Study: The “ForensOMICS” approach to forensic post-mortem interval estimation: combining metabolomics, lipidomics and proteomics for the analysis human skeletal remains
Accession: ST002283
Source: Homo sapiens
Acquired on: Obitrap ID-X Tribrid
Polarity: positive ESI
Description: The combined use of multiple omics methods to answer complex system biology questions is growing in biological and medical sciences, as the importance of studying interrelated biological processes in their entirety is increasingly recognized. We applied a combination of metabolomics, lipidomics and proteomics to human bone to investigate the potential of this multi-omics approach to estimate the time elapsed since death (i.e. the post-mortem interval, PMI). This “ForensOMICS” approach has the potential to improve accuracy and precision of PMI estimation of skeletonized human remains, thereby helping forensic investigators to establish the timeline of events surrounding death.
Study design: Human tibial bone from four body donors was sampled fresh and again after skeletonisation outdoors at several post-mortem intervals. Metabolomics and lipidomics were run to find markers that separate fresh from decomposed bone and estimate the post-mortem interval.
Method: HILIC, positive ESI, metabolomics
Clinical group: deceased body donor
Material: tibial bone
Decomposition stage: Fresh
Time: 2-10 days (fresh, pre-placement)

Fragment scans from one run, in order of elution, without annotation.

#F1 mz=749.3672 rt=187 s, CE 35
strong (>30%): 265.1146

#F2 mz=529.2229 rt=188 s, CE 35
strong (>30%): 287.0965
medium (5-30%): 269.0861
weak (<5%): 89.0591 133.0851 452.4456

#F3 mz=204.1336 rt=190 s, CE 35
strong (>30%): 84.0803 116.9512 204.1373
medium (5-30%): 72.0561 73.9700 110.8669 110.9187 137.1460 158.0534 160.8986 180.9544 188.1069

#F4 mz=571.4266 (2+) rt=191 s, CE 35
strong (>30%): 133.0851 173.4604 177.1113
medium (5-30%): 108.4492 109.3963 115.4657 117.0902 119.0943 124.8400 146.1088 147.3461 147.3567 147.3665 147.3752 147.3848 184.8006 213.4348 222.3189 252.3309 382.0818 548.8792 563.4134 597.3246 662.8835 722.3386

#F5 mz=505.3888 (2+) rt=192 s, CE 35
strong (>30%): 133.0851 173.4574 177.1111 221.1373 362.2217
medium (5-30%): 103.5874 103.6005 108.0019 111.4101 114.4939 114.7125 124.6870 137.0290 143.1686 144.9303 173.4665 199.1245 208.1572 265.0139 292.9598 349.3152 362.7243 503.3048 583.8283 591.3552 635.3810 679.4111 817.6406

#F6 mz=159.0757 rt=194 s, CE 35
strong (>30%): 55.0540 76.9908 88.9163 92.0577 93.8955 97.0431 98.0596 104.9444 149.0567

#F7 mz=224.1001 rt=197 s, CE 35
strong (>30%): 57.9406 84.9407 107.8519 124.8830 180.0685 199.0259 210.0244 224.1000

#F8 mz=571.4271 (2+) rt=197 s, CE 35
strong (>30%): 133.0851 173.4613 177.1110
medium (5-30%): 107.9394 108.5250 109.3546 118.3923 127.8921 147.3364 147.3458 147.3560 147.3648 147.3752 148.1854 153.5337 178.1151 221.1381 236.6111 266.0245 313.6883 428.7624 428.9699 429.2630 584.2542 608.3864 697.4384

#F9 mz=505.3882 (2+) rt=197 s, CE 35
strong (>30%): 133.0852 173.4574 177.1113
medium (5-30%): 104.6315 105.7119 111.0074 113.6097 134.1200 134.6092 146.2402 170.5471 173.4666 183.6509 199.1240 221.1373 239.4631 283.1736 362.2216 451.2393 591.3575 696.4354 965.1025

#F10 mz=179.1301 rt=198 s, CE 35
strong (>30%): 70.0647 71.0681 108.0803 109.0836 136.0946 138.1100 162.1101 177.1212

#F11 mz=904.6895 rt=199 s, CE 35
strong (>30%): 95.9726 102.8733 118.9858 133.0851 217.9176 346.2788 478.1733 511.0615 648.7016 845.3993
medium (5-30%): 93.8862

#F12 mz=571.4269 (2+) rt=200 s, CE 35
strong (>30%): 133.0852 173.4615 177.1113
medium (5-30%): 108.7809 117.0903 124.7372 139.1512 156.5054 160.7811 184.1263 195.9995 221.1374 255.2241 318.7938 356.4259 368.2042 433.4142 529.3361

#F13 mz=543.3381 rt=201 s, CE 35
strong (>30%): 89.0591 99.0979 105.0693 133.0851 246.2207 247.1218 409.7524 437.2564 480.8050

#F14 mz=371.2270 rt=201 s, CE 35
strong (>30%): 89.0592 146.9546 182.0803 185.8136 202.9259 266.9107 268.2627 296.2085 318.3111

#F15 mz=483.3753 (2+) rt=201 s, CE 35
strong (>30%): 133.0852 173.4554 173.4649 177.1114 283.1745
medium (5-30%): 104.2195 107.0194 108.4015 114.4854 117.4014 118.6376 118.8563 118.9341 121.5225 141.6796 181.8315 201.8914 216.7232 221.1380 227.2709 234.9932 241.6346 255.9967 311.3505 317.9340 408.1014 504.0195 916.4611

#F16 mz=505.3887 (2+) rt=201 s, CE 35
strong (>30%): 133.0853 173.4612 362.2212
medium (5-30%): 102.0671 106.3643 114.1825 117.0908 123.9875 124.0803 128.2847 134.0886 140.4017 143.0813 163.5537 174.5700 177.1114 186.6520 189.2814 190.7071 193.3474 221.1376 238.9743 249.4437 377.9866 391.8195 547.3326 591.3555 816.6379

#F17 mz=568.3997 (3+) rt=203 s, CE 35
strong (>30%): 173.4625
medium (5-30%): 158.4476 159.0823 177.1116 206.0616 221.1370 230.3808 260.7997 264.0247 276.6635 284.0924 418.9890 530.8893 549.4616 551.4509 558.7001 931.8427 1156.8423 1312.4463 1566.9597

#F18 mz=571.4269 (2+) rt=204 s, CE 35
strong (>30%): 133.0852 173.4587 177.1113
medium (5-30%): 112.9118 117.0903 121.9855 122.8575 152.2754 155.0980 173.4679 178.1141 189.5222 200.0386 210.9148 221.1369 248.1236 276.0536 283.1754 314.1190 342.3415 356.1494 502.0105 538.6025 773.1678 949.7191 990.5479

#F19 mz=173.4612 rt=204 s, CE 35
strong (>30%): 173.4607
medium (5-30%): 57.5912 63.6161 64.4164 79.8975 109.8982 111.7187 133.2397 134.3052

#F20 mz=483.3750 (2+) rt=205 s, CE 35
strong (>30%): 133.0851 147.3443 147.3539 147.3619 147.3711 173.4621 177.1112 420.7838 584.1146 792.3740 803.1274
medium (5-30%): 108.7674 113.9879 122.5038 128.1006 142.6157 146.6794 155.3173 157.0858 166.6596 172.7659 203.0530 284.1789 328.2862

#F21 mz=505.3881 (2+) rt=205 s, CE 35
strong (>30%): 133.0852 173.4633
medium (5-30%): 127.8905 131.0694 149.5759 160.2720 173.4540 177.1113 199.1244 207.5727 217.4440 221.1372 243.1501 246.1315 273.1644 362.2219 385.3947 415.0488 473.3602 503.3061 525.7978 547.3307 591.3538 663.7999 793.7407 920.9634 924.7825 994.4928

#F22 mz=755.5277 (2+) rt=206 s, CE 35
strong (>30%): 173.4615
medium (5-30%): 133.0853 137.7561 142.5303 151.8535 162.5239 166.4439 176.8979 177.1116 183.5936 186.1424 197.1356 221.1382 279.6619 294.5514 296.0229 311.0781 317.5117 357.3947 404.0547 417.5285 449.7878 569.1705 588.1013 601.9759 630.7537 731.9413 810.3040

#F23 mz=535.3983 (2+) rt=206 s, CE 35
strong (>30%): 133.0852 147.3349 147.3445 147.3533 147.3631 147.3730 147.3821 173.4622 177.1113 181.2422 198.9335 287.7121 314.1442 364.5931 388.0976 413.8106 417.6519 464.3831 524.1069 550.2899 599.3432 775.1492 775.2448 782.9174
medium (5-30%): 119.9615 149.5918 152.1845 207.2355

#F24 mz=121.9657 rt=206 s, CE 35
strong (>30%): 66.9672 98.0075 99.9889 118.8766

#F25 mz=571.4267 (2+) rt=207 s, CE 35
strong (>30%): 133.0854 173.4620
medium (5-30%): 111.1500 140.1398 173.4522 177.1110 188.5556 203.7501 304.5674 314.8316 376.9302 397.3930 479.7097 640.6593 730.9138 792.6591

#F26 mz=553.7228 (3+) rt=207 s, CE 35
strong (>30%): 173.4555 173.4646 177.1113 221.1374 223.0624 312.3463 329.9098 355.0683 528.6092 547.9185 728.9134 1137.6323 1499.7689
medium (5-30%): 165.0389

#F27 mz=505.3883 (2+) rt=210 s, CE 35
strong (>30%): 133.0853 173.4581 177.1113 362.2208
medium (5-30%): 104.8630 105.2797 106.8684 109.1705 112.7584 113.0044 117.0904 124.0822 130.5657 137.6008 139.0206 185.7388 199.1240 221.1371 227.0069 248.9377 267.6003 503.3057 526.5556 547.3310 641.5386

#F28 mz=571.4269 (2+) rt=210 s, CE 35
strong (>30%): 133.0852 173.4557 173.4663 177.1111
medium (5-30%): 115.4382 128.1004 134.0888 141.7169 151.2178 159.8715 175.0957 190.4024 221.1370 305.2639 316.4510 321.4870 341.3382 568.0201 685.3195 1138.7659

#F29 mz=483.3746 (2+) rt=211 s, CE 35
strong (>30%): 133.0853 147.3381 147.3479 147.3552 147.3651 147.3743 173.4579 283.1741 355.0890 492.9808 626.2101 787.1312 803.9268
medium (5-30%): 97.1007 126.8101 134.7384 135.5368 143.6989 144.6754 147.3305 147.3827 156.0799 156.7601 177.1108 207.4518 221.4185 358.5326 358.6824

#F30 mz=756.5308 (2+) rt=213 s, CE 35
strong (>30%): 173.4550 173.4646
medium (5-30%): 128.9490 130.2707 133.0852 209.7145 235.2796 236.0229 258.5068 442.6426 598.4308 653.1984 745.4234 1208.8993

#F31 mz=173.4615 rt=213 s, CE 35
strong (>30%): 54.5796 58.5333 59.8198 60.3264 61.3538 74.4771 90.0071 96.9801 102.2748 147.3404 147.3493 147.3581 147.3668 147.3758 147.3839 159.0317 170.3439 173.4647

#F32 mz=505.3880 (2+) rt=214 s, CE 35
strong (>30%): 133.0853 173.4603
medium (5-30%): 99.9068 104.1064 108.7969 109.5680 117.0904 140.0762 159.2821 177.1112 184.0729 199.1243 221.1366 273.7971 284.4366 304.1621 353.2164 362.2222 367.9941 547.3307 557.5619 631.8645 953.2950

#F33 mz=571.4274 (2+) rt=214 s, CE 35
strong (>30%): 133.0852 147.3470 147.3569 173.4607 177.1113 221.1378
medium (5-30%): 117.0903 147.3391 147.3659 147.3747 147.3841 157.9264 218.0466 234.5762 237.7558 242.5950 311.4999 324.1093 343.2645 355.4734 475.4251 489.3608 519.9323 542.9868 548.0522 693.7206 795.8443 1012.8167

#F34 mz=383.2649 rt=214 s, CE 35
strong (>30%): 167.1170 383.2645
medium (5-30%): 63.9511 71.9879 97.0392 126.9010 155.0226

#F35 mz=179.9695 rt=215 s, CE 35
strong (>30%): 50.6250 52.8244 96.2843 100.0135 114.4388 128.0458 142.2582 173.4565 173.4638

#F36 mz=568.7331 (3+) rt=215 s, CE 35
strong (>30%): 146.6994 147.3445 147.3535 147.3627 147.3713 163.6888 173.4583 177.1111 192.5993 216.7818 221.1373 242.1004 311.4103 337.9540 403.7863 427.4347 551.4492 954.3949 1272.9094 1319.8595 1494.1724 1686.7096
medium (5-30%): 147.3800 147.3885 147.3963

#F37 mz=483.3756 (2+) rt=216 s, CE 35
strong (>30%): 173.4602
medium (5-30%): 104.4955 107.9791 109.4722 132.6663 133.0852 142.6863 156.4635 177.1113 177.5237 203.3046 211.2295 237.1718 252.9477 269.9095 283.1736 284.1766 288.1341 768.9935
weak (<5%): 100.4525 109.3890 112.2744

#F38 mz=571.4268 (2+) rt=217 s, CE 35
strong (>30%): 133.0853 173.4550 173.4644
medium (5-30%): 108.7500 114.6461 114.6507 117.0903 119.0227 127.8220 134.0884 141.5710 151.9581 177.1111 190.4091 221.1373 272.2035 315.1298 316.7968 339.2834 352.6085 361.7940 380.3525 448.1894 483.8232 505.8280 578.3757 648.7010 1085.7483

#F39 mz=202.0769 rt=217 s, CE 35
strong (>30%): 202.0766
weak (<5%): 64.0485 65.9084 70.9139 107.0274 108.8503 123.9364 125.8949 132.9688 186.0727

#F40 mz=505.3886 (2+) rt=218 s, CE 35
strong (>30%): 133.0852 177.1113 199.1246 221.1373 362.2203
medium (5-30%): 104.9461 107.3910 109.8537 114.2039 117.0904 119.5607 120.8803 134.5269 137.3624 143.2892 173.4640 187.5094 203.4048 207.7894 209.0747 226.6514 282.0748 290.3073 292.8654 473.8893 497.3761 559.0916 882.2562

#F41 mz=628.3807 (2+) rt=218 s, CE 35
strong (>30%): 133.0851 147.3506 147.3581 173.4617 663.5779 1217.8239 1218.8322 1233.8258
medium (5-30%): 134.0533 146.6519 147.3419 147.3678 147.3779 148.5949 151.1749 171.9318 177.1116 189.3911 214.9930 231.0733 239.1474 281.7467 530.3179 589.1129 739.1110

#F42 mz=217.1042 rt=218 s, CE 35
strong (>30%): 217.1039
medium (5-30%): 83.9147 139.0760 156.1374 156.1600

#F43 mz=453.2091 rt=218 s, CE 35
strong (>30%): 453.2085
medium (5-30%): 69.0994 69.9910 87.9257 153.1251 221.9813 237.2450 301.7974 322.2484 335.3593 383.3448 395.3618 396.3765 435.3322 438.0786

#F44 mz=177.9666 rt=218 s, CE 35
strong (>30%): 86.0300 88.0211 91.0536 100.9343 117.8694 118.0961 119.0485
medium (5-30%): 63.0516 85.0704 111.0109 125.9364

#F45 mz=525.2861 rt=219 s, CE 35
strong (>30%): 525.2859
medium (5-30%): 184.0722 185.0760
weak (<5%): 71.0467 115.9995 124.9993 134.0458 257.1183 263.7312 394.0939

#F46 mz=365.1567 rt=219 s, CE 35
strong (>30%): 147.3441 147.3529 147.3611 173.4612 365.1566
medium (5-30%): 75.4433 119.9586 134.7479 143.1881 147.3342 147.3710 147.3794 157.6526 172.6982 286.4682

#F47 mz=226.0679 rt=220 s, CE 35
strong (>30%): 226.0675
medium (5-30%): 91.0536 97.9883 134.8931 161.1422

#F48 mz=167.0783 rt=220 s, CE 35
strong (>30%): 55.3402 59.5537 62.2115 95.3003 95.4098 106.7934 111.5100 116.4072 121.2542 136.7325 142.7678 167.0787

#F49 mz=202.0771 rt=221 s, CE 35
strong (>30%): 202.0767
weak (<5%): 67.0174 99.8670 121.0316

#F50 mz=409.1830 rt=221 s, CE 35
strong (>30%): 409.1817
medium (5-30%): 82.9626 107.9858 158.9068 246.7820 280.9572 349.1138 384.7005

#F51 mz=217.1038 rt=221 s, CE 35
strong (>30%): 217.1038
medium (5-30%): 55.0539 74.0865 83.0488 93.0693 106.8620 121.1007 156.1375
